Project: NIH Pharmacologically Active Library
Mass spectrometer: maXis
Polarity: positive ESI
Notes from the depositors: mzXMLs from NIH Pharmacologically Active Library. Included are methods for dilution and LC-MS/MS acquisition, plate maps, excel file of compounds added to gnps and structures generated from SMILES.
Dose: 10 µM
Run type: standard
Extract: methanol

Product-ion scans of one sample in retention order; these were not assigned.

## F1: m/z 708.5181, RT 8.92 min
235.0938 35
251.0902 25
265.9608 35
327.0804 33
383.1394 51
439.2006 33
440.2083 27
440.2150 43
495.2633 100
496.2705 72
533.3348 34
551.3270 76
552.3319 45
607.3922 31
608.3949 35
687.4808 28
688.4872 48
705.4969 33

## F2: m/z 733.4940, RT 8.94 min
189.0923 14
205.0865 10
207.1018 26
215.0668 12
217.0907 12
233.0800 11
235.0960 16
251.0945 18
261.0751 12
279.0862 38
393.1584 9
409.2072 12
561.3354 19
621.3533 13
673.4678 23
674.4615 14
730.5059 14
733.4856 100

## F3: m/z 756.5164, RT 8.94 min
94.0052 11
94.0671 70
95.0714 11
97.0818 13
132.0737 15
409.2274 11
424.7765 11
475.2825 10
586.3304 13
631.0457 12
640.4196 11
664.7569 10
683.2388 10
685.4311 61
686.4327 100
687.4334 33
754.2849 14
754.4653 22

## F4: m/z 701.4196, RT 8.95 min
221.1495 29
226.9564 34
227.9522 33
245.1245 33
303.1348 26
329.1859 25
368.2010 32
377.3850 33
460.2858 27
461.2599 31
633.4728 28
639.4378 27
677.4298 35
698.4813 82
698.9877 100
699.4341 42
699.7032 28
701.4127 67

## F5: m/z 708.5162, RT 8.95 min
159.0388 32
207.1023 37
279.0893 37
327.0719 31
426.2298 33
439.1986 94
440.2098 49
495.2665 100
496.2694 86
497.2597 28
551.3270 83
552.3262 35
607.3873 86
608.3892 69
669.4538 31
687.4564 58
706.1737 28
706.4562 63

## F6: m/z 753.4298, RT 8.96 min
94.0658 19
158.9636 4
176.1335 4
229.0926 4
310.8800 4
516.8535 4
685.4348 100
686.4418 44
687.4449 7
691.9390 4
731.1364 4
750.5226 6
751.5637 5
751.7949 5

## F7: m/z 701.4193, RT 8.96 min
117.0945 41
158.9656 34
226.9510 29
228.1477 32
307.1435 28
362.9309 64
370.1423 29
498.2642 30
546.3616 30
547.3716 30
660.4436 27
667.1096 34
687.4439 31
697.4417 31
698.4941 100
699.4987 43
699.7405 33
701.4283 58

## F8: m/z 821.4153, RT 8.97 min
115.0532 5
144.1135 5
145.0732 5
158.0972 31
159.0975 8
161.1078 22
162.1297 22
241.0782 6
267.7152 6
323.1068 9
379.1805 6
678.2038 6
684.7956 8
685.4347 100
686.4386 51
687.4403 16
786.5226 5
818.5547 6

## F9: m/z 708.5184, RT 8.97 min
306.1364 27
327.0734 25
383.1389 39
384.1366 29
392.2807 31
439.2012 43
441.2175 27
495.2649 95
496.2701 43
551.3291 100
552.3239 53
592.8693 25
607.3900 46
608.3981 28
669.4484 37
687.4783 47
706.4689 29
706.5167 45

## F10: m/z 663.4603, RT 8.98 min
251.0482 10
307.1085 7
327.0794 46
328.0851 10
383.1412 70
384.1443 20
439.2032 100
440.2084 29
441.2097 4
495.2660 86
496.2685 26
497.2702 6
551.3287 38
552.3313 10
607.3896 11
608.3878 6

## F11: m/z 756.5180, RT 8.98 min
93.0620 6
94.0655 48
95.0688 6
147.9423 6
162.9327 6
265.9628 6
462.8088 6
495.2655 18
551.3304 6
648.0985 8
685.4355 100
686.4362 55
687.2717 6
687.4457 27
689.4701 6
754.4816 9
754.6099 7
754.6461 9

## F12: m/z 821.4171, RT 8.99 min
97.0279 6
158.0962 23
159.1001 17
160.1039 6
161.1077 23
162.1282 18
164.0474 6
217.0946 6
324.1125 12
371.2321 8
437.7961 7
459.9616 6
525.3604 5
685.4374 100
685.5288 8
686.4352 43
687.4303 15
760.5130 9

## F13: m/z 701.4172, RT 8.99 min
158.9577 24
226.9527 36
255.1561 27
260.1268 26
294.9439 29
385.2513 21
457.2849 22
459.2192 22
563.3887 24
570.7157 36
605.4185 23
615.8793 31
685.4522 24
697.6835 22
698.4829 71
698.9661 31
698.9857 100
699.4995 54

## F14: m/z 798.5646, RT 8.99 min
101.9989 5
120.0462 4
134.0975 13
135.0952 6
136.0246 8
136.1143 100
136.1477 4
137.1095 27
138.1123 6
143.0784 4
215.0742 5
259.1006 5
395.9144 4
439.1880 7
686.4476 5
795.5468 4
796.5762 5

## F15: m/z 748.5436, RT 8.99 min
206.1468 11
217.1105 11
227.1867 11
340.2000 11
396.2591 11
416.2875 11
464.2515 11
495.2788 11
506.3257 12
636.4191 13
658.4503 12
685.4347 100
688.5170 17
709.3952 12
711.3815 12
744.1689 11
745.0324 12
746.0215 13

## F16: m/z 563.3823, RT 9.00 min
113.9628 41
135.0062 56
158.9632 45
184.9200 42
223.1223 38
226.9348 48
233.1501 46
345.2515 42
348.0677 43
389.2737 44
411.1988 48
423.0352 43
487.3425 53
503.8061 42
523.3690 42
554.8378 41
561.3450 42
561.4188 100

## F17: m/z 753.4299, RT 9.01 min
94.0671 17
647.4164 5
685.4359 100
686.4354 39
687.4393 15
688.4728 5
721.3799 4
751.5252 4

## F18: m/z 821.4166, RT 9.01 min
140.0497 6
158.0970 34
159.1023 14
160.1131 12
161.1077 29
162.1274 28
163.1254 14
205.0566 6
250.1167 6
283.1153 8
287.0926 7
379.1890 6
589.3706 6
685.4310 100
686.4341 40
687.4366 14
759.5471 6
819.5082 6

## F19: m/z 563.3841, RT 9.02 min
69.9539 19
130.9873 13
158.9673 17
226.9473 26
230.1844 13
282.1417 12
357.0324 18
370.3007 18
371.3432 21
433.4053 14
457.2720 17
493.2344 15
497.3715 14
523.3895 15
560.3691 16
560.4163 17
561.3887 27
563.3767 100

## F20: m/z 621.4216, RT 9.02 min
143.1498 19
192.1037 16
197.9683 13
213.0213 19
244.1720 18
295.2207 17
313.1870 16
314.1767 16
322.1714 20
468.2278 17
511.3884 21
531.3146 16
571.4052 15
595.4015 14
599.3806 19
603.3926 14
619.4026 25
621.4167 100

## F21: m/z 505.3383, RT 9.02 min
127.0314 45
184.8956 100
190.1172 48
214.1615 55
216.9228 49
231.2000 41
303.1002 53
332.8105 61
348.2979 55
370.3390 46
389.2618 45
392.2912 40
403.2350 40
421.2317 43
429.2924 39
437.2298 43
502.3398 50
503.3082 80

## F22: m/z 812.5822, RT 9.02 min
59.0052 8
127.9662 8
132.0349 9
134.1219 8
146.1611 8
147.0946 15
148.1130 23
149.1123 13
150.1295 100
151.0962 8
151.1275 17
152.1251 8
153.1508 8
197.9767 8
395.9817 8
430.2910 10
686.4373 10
809.5624 11

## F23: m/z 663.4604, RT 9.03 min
251.0479 10
307.1107 6
327.0786 35
328.0811 6
363.1713 4
383.1418 75
384.1449 20
439.2045 88
440.2058 30
441.2094 6
495.2668 100
496.2688 33
497.2698 5
551.3284 36
552.3312 17
607.3881 8
608.3937 7

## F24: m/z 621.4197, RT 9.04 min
102.0854 25
156.1406 26
158.9660 21
233.1895 21
235.1295 29
252.1574 23
260.1267 28
303.1349 21
332.1899 21
341.3683 25
483.3086 33
503.3191 25
507.3323 30
535.1751 25
595.8774 28
619.3835 42
619.4168 36
621.4197 100

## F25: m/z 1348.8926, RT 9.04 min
685.4344 100
686.4372 49
687.4415 10

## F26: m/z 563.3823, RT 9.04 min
87.1012 32
158.9635 32
224.1073 33
226.9488 59
274.1754 41
323.1760 33
342.1225 42
344.1613 32
358.8624 31
411.2793 26
467.2766 45
505.3349 27
523.2620 40
523.3758 40
525.3309 36
525.4313 32
555.0016 33
561.3989 100

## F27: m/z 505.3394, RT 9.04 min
133.0867 13
154.1871 11
207.0965 13
280.1827 13
294.1479 15
303.1695 12
332.2153 15
346.1728 11
371.1717 16
381.3119 12
409.4932 11
437.2438 12
457.2762 11
457.6977 11
465.0978 11
502.3417 12
503.7836 18
505.3327 100

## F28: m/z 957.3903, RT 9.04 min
82.9466 16
151.8605 16
158.9634 55
219.1415 16
226.9525 100
245.2056 14
293.1997 14
294.2025 17
298.1518 22
298.2353 21
299.2174 23
300.2794 15
410.2467 17
439.7887 15
685.4377 73
686.4326 31
687.4408 26
955.6174 17

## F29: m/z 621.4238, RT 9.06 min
163.1029 9
277.2222 8
340.1337 10
340.3577 11
347.0175 12
354.8545 10
433.3430 9
455.3459 8
470.8325 9
500.3719 8
507.3187 9
518.3383 9
518.3837 9
553.0153 8
568.4164 9
618.4680 9
619.4020 10
621.4202 100

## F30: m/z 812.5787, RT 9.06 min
120.0832 7
121.0688 7
121.0935 8
132.0806 7
135.1127 13
148.1112 29
149.1124 11
150.1284 100
151.1328 17
152.0984 7
158.9621 7
166.0955 6
374.2366 7
375.2422 8
408.2657 7
466.2960 7
607.3679 7
810.9954 7

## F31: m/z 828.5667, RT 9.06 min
161.1066 40
163.1264 100
164.1430 80
216.9198 40
288.1614 53
302.1731 43
328.1489 45
334.1656 62
495.2784 52
549.3613 36
608.3844 37
656.4116 48
657.4183 47
685.4232 37
686.4442 43
768.5462 35
769.5609 41
770.5341 50

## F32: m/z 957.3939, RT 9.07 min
120.1093 15
158.9643 64
213.0096 18
226.9512 100
252.8787 23
273.1645 18
282.1649 14
293.1984 27
297.1786 17
297.2290 15
299.2120 32
304.1926 20
370.0823 16
671.4599 17
685.4251 56
686.4346 28
765.0143 17
955.1642 16

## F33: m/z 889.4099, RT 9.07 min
119.0646 27
158.9667 100
185.1102 19
224.1040 20
224.1440 28
225.1391 51
225.1919 19
226.1616 34
226.9527 71
227.1589 37
228.1128 20
228.1737 35
229.1369 55
230.1443 33
232.1118 30
507.7671 22
685.4321 25
876.4538 20

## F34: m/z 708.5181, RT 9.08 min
147.1175 6
327.0761 7
383.1393 31
384.1332 10
439.2056 45
440.2032 18
495.2670 100
496.2691 22
497.2624 8
551.3223 60
552.3306 27
553.3443 8
607.3931 36
608.3953 24
663.4515 25
664.4279 6
665.4570 8
687.4965 5

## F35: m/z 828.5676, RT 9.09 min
132.0646 22
162.1298 35
163.1229 35
164.1418 59
165.1464 33
166.1278 22
226.9497 23
284.1622 28
334.1693 47
335.1650 30
544.2932 45
546.3039 22
658.4264 23
685.4311 23
769.5076 25
770.5312 34
771.5740 24
828.5590 100

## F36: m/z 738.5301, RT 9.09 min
115.9001 51
158.9686 100
161.1213 62
179.0776 60
219.0885 53
281.0896 90
290.1576 66
409.2631 75
439.2147 53
441.2173 51
452.2976 51
551.3208 74
580.0486 61
608.3994 67
628.5185 63
685.4497 83
724.0872 68
735.4966 58

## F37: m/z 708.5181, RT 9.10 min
226.9462 9
383.1404 38
384.1498 8
439.2024 100
440.2072 31
495.2635 95
496.2681 37
497.2781 7
551.3307 49
552.3288 19
607.3878 26
608.3871 14
609.4066 5
663.4490 16
664.4563 7
687.4663 5
688.4638 5
706.4710 7

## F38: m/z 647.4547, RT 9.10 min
149.0707 23
150.0680 22
193.0470 28
211.0636 61
226.1240 31
226.9545 27
286.1399 45
306.9010 22
322.1731 23
378.8363 24
402.1481 23
424.1983 22
475.2943 28
479.2704 28
535.3292 35
536.3206 52
645.9112 23
647.4478 100

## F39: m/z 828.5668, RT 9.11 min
161.1014 23
163.1259 45
164.1223 31
164.1448 31
226.9518 27
249.1105 23
277.1095 23
294.9335 22
328.1479 30
334.1666 34
335.1647 23
362.9334 23
374.1625 32
545.2749 32
755.4932 22
769.5480 40
771.5602 22
828.5555 100

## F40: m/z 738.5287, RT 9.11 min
105.9316 52
106.9583 36
107.0488 40
107.9672 37
168.0584 39
226.9519 100
232.9008 41
359.1716 38
406.2976 39
445.2775 37
495.2918 46
496.2623 41
538.6523 40
550.9626 51
582.3709 37
605.6973 38
606.3685 38
736.4962 83

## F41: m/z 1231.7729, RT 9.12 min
158.9736 26
259.1639 25
265.1033 26
425.9217 26
429.8038 28
569.3913 49
685.4224 28
686.4212 27
868.5294 28
916.5927 28
1118.6593 31
1120.6235 43
1156.6835 30
1157.6836 96
1158.7015 100
1159.6813 41
1176.7174 47
1213.7295 30

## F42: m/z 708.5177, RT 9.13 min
233.0770 4
327.0785 10
383.1400 19
384.1367 11
439.2038 56
440.2070 16
441.2153 4
495.2667 100
496.2683 36
497.2722 8
551.3295 46
552.3314 13
607.3893 32
608.3911 9
663.4516 12
664.4572 10
687.4748 7

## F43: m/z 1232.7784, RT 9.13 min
226.9536 44
227.9432 18
241.1997 31
259.1613 18
386.3182 22
686.4601 23
795.2368 20
1118.6283 46
1120.6631 23
1129.6466 26
1129.6959 22
1157.6953 100
1158.6809 80
1159.7153 54
1159.7815 22
1175.7156 22
1214.7728 26
1232.7719 20

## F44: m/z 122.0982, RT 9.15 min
65.9011 30
92.0499 77
106.0669 34
107.0732 100
107.1375 7
120.0811 38

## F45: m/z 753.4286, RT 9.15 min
94.0666 23
129.9844 13
147.1204 11
172.0632 11
175.1312 10
217.0430 11
235.1174 11
263.0916 21
287.0842 12
402.8311 10
648.2657 12
670.4293 20
685.3478 13
685.4320 100
686.4402 46
687.4487 12
720.9739 11
751.5220 16

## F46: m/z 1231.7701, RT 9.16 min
219.1762 18
220.1947 20
241.2006 16
511.2536 15
557.4568 15
569.3824 16
570.3734 16
686.4249 18
899.1845 16
906.2766 17
939.4747 15
1119.6416 17
1157.6858 100
1158.6915 38
1176.7277 21
1198.7817 23
1215.7565 17
1231.7528 17

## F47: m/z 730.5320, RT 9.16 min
685.4313 23
686.4360 100
687.4390 29
688.4440 5

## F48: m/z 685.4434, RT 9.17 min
328.0837 1
384.1430 1
385.1466 1
439.1992 1
440.2093 1
441.2099 1
495.2611 1
496.2702 1
497.2674 1
552.3354 1
553.3433 1
675.0704 1
685.4367 100

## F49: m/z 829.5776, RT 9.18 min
129.9848 26
163.0954 26
249.1134 27
259.1008 30
265.1424 29
277.1131 26
400.2549 26
685.4409 51
716.4257 36
717.4483 30
755.5032 100
756.5218 63
757.4967 46
767.6377 26
768.5393 35
774.5111 34
778.0228 26
811.5752 34

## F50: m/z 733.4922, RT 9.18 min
148.0852 66
177.2050 81
189.0896 73
190.0981 65
209.0892 62
233.0878 91
261.7956 71
279.0950 100
294.1379 66
301.2011 74
327.0879 70
391.2855 82
593.3058 66
621.3530 73
623.3753 92
673.4510 70
730.5562 92
731.8204 65

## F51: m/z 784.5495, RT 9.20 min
107.0742 9
122.0984 100
123.0947 38
124.0861 13
191.1808 7
306.8970 10
384.1584 7
439.2082 7
479.7320 8
495.3010 9
496.2876 8
532.6645 9
551.3151 7
552.3206 8
685.4418 9
686.4023 8
686.4706 9
749.4557 7

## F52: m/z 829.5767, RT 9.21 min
164.1264 33
164.1461 27
173.0865 29
215.1268 29
226.9559 26
300.1554 39
466.8166 27
477.3256 40
490.2600 26
510.6148 28
658.4199 29
686.4444 29
717.4263 50
754.4938 32
755.4843 87
756.5081 100
757.5208 31
761.5948 26

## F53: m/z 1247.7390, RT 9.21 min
226.9538 86
262.2820 44
370.1209 45
405.1994 43
581.4303 38
602.5132 50
685.4521 42
750.8567 42
906.2288 62
913.5410 44
953.5378 41
1173.6400 54
1173.6788 76
1214.7258 100
1214.7417 56
1216.7289 46
1230.7332 48
1247.7395 85

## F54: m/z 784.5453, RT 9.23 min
107.0729 33
122.0212 24
122.0971 100
123.0912 46
124.0834 24
226.9511 28
226.9709 23
249.0667 20
256.0280 19
266.8075 22
379.9453 22
386.7843 20
389.2384 22
439.2103 22
495.2523 27
549.3712 20
685.4368 30
759.3392 23

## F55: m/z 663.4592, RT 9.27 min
167.0869 14
191.8939 15
249.1071 15
253.0343 14
327.0766 74
328.0698 28
383.1359 100
384.1467 24
429.2961 19
439.2002 97
440.2122 70
441.2044 20
460.2684 15
495.2632 87
496.2741 18
498.2591 16
551.3359 21
607.3924 15

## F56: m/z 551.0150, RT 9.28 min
55.0543 83
101.9486 76
115.9626 76
155.9789 75
166.0312 98
246.1038 80
259.9339 73
273.7831 75
291.9739 81
321.9175 81
331.8741 100
340.8203 81
373.2245 90
424.7556 85
443.3264 85
447.1354 78
519.0950 83
544.9615 86

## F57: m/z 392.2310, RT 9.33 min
57.0119 27
147.1144 55
149.0209 100
161.1302 28
169.9992 35
170.9555 29
181.9549 29
192.8383 34
214.9202 33
224.9246 30
232.9253 60
236.9031 31
277.9022 42
283.1858 30
305.0370 31
316.8743 31
354.8173 32
379.3404 30

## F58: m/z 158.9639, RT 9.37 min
97.9712 48
105.0567 40
115.0553 40
141.0573 41
142.0685 46
145.0780 100
151.1844 15

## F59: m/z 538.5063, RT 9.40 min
95.0152 70
175.9909 87
177.9873 70
214.1528 67
214.9224 78
226.0721 79
274.9900 67
316.8069 71
318.7831 71
386.4632 79
400.7246 81
442.5101 97
451.4812 94
453.9457 100
461.1788 78
462.8815 81
469.4733 68
481.3941 68

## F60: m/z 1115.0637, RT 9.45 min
49.9422 16
148.9608 14
155.0334 20
164.9944 15
174.0529 19
176.0252 14
193.0815 16
194.0336 100
195.0359 29
196.0314 49
199.0591 16
204.0314 18
496.4442 16
843.6878 15
864.5749 17
873.8400 19
959.0351 16
1039.9222 14

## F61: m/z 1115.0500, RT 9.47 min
113.0721 9
131.0397 8
132.9604 9
164.9765 9
178.0167 9
194.0360 100
195.0391 10
196.0368 45
196.1132 6
204.0234 7
452.3993 8
791.1677 7
793.8514 8
812.1014 7
875.1584 8
889.3165 11
908.5905 9
922.4471 8

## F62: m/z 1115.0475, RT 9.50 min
91.8679 11
97.9791 11
105.9726 11
130.8826 8
179.1629 10
191.9632 9
193.9953 12
194.0354 100
196.0313 52
197.0426 9
198.0104 10
473.2372 9
581.1522 11
895.8399 14
928.7571 11
968.9166 8
990.9339 8
1089.9298 9

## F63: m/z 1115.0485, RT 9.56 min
98.0440 9
107.9920 11
174.0057 11
176.0272 12
178.0271 12
184.9579 13
192.0191 17
194.0349 100
195.0347 10
196.0350 25
197.0397 9
198.1167 9
282.0481 9
293.2475 9
397.1390 10
887.6791 10
923.0153 12
936.2988 10

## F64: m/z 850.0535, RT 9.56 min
228.9118 22
258.2939 26
285.1786 28
327.0409 28
382.8875 29
391.9380 28
411.9699 24
512.9649 22
521.9835 31
595.8581 25
604.6400 22
675.9545 30
807.8135 38
808.0119 100
808.9935 38
809.0338 29
809.1378 24
810.0098 22

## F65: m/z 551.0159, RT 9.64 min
115.9612 100
116.9588 24
117.9597 27
119.9611 25
133.9687 41
137.9614 24
153.9870 29
156.9899 24
166.9379 25
168.9756 28
211.1432 27
232.9283 27
237.9487 24
341.9091 27
391.7751 24
465.1065 33
545.8917 25
547.9490 25

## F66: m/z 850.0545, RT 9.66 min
175.9975 25
232.9222 17
261.9275 24
268.0247 21
299.9243 17
337.9498 24
508.0769 21
543.9457 17
546.6175 22
641.0295 18
643.7232 22
675.9995 23
716.5452 32
721.7062 25
766.3145 24
789.9647 21
808.0071 100
809.0310 19

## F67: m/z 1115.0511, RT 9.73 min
68.9587 16
114.1051 14
153.0228 14
167.9139 15
176.0235 18
192.0211 14
193.9951 18
194.0356 100
196.0325 85
197.0396 20
199.0934 17
202.0269 16
236.0857 16
649.4365 13
686.6871 14
787.2256 16
833.7794 14
1003.9693 12

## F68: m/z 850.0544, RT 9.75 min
227.9221 28
299.9276 24
339.9451 23
454.9384 23
460.9650 25
469.9649 23
529.7604 24
563.9506 25
608.8656 25
638.7233 26
675.9750 44
676.0076 24
711.2695 25
786.5947 29
787.9964 29
808.0123 100
809.0035 39
809.9681 25

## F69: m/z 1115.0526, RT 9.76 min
66.9619 21
74.0985 15
82.1005 21
176.0212 17
184.9875 14
192.0236 15
194.0364 100
195.0389 35
196.0329 75
197.0368 18
457.6933 19
559.6860 17
751.5215 14
801.0057 14
834.4978 13
874.3693 16
922.1263 23
1052.4749 17

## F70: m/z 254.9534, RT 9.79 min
113.9733 38
122.8447 45
138.9683 32
143.8627 39
167.9165 100
168.9160 44
177.9288 37
180.0803 33
181.9118 43
183.9033 39
184.8576 33
186.9389 33
194.0949 34
195.0832 57
198.9214 45
199.0759 41
201.8713 38
219.8757 44

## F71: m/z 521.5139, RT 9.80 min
139.1844 100
219.1505 98
242.8677 75
288.0056 67
311.9724 95
318.3925 69
321.9394 84
343.9252 64
348.9781 89
362.9272 64
364.3200 90
368.7973 71
370.9906 72
389.3445 98
421.7754 66
434.0646 93
453.9573 85
454.9133 66

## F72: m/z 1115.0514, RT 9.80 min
95.9351 14
111.9554 13
151.0132 13
165.0098 14
171.9927 14
176.0253 16
193.0898 14
194.0349 100
195.0427 12
196.0287 43
202.0187 15
413.2597 13
594.9648 12
697.6416 13
724.1359 16
817.7663 14
944.4960 20
949.7391 15

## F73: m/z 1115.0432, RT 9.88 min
73.0775 20
101.8500 24
181.0833 18
192.0273 18
194.0357 100
195.0518 15
195.1055 19
195.1277 15
196.0365 76
199.0927 16
204.0318 15
224.0000 17
609.9171 16
733.2686 16
823.5698 26
852.7996 15
918.1138 21
918.9139 15

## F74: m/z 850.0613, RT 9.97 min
145.9591 16
230.9279 20
236.9612 14
250.9390 15
256.9619 11
375.9059 12
457.3871 18
470.8803 16
494.0571 14
568.7869 12
583.9722 14
618.6484 16
690.7197 12
746.6794 14
778.5445 15
808.0036 100
808.9827 13
811.0187 11

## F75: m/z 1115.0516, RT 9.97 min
86.8970 33
163.1030 39
171.0543 26
173.9979 32
177.9873 27
194.0336 66
195.0359 33
196.0367 100
197.0928 18
613.1806 33
630.6812 18
669.7648 23
673.1221 33
774.5790 20
790.9776 37
814.5536 34
873.5873 25
918.5043 21

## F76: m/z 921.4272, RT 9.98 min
166.0238 13
175.9883 23
247.9344 19
433.9435 20
453.9483 14
454.9396 13
462.8688 10
565.9600 38
566.9548 11
613.4816 12
655.9758 10
657.9614 9
669.9244 10
675.9623 11
677.9743 93
678.9726 28
789.9948 100
791.0011 25

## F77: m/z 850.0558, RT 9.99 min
238.9014 39
238.9445 29
341.9128 45
348.3834 30
353.7682 30
389.9415 25
402.9029 25
451.9634 32
460.9866 25
475.0702 31
564.9817 27
611.3583 45
619.4604 28
669.7904 30
675.9681 28
676.0063 49
808.0031 100
809.0090 30
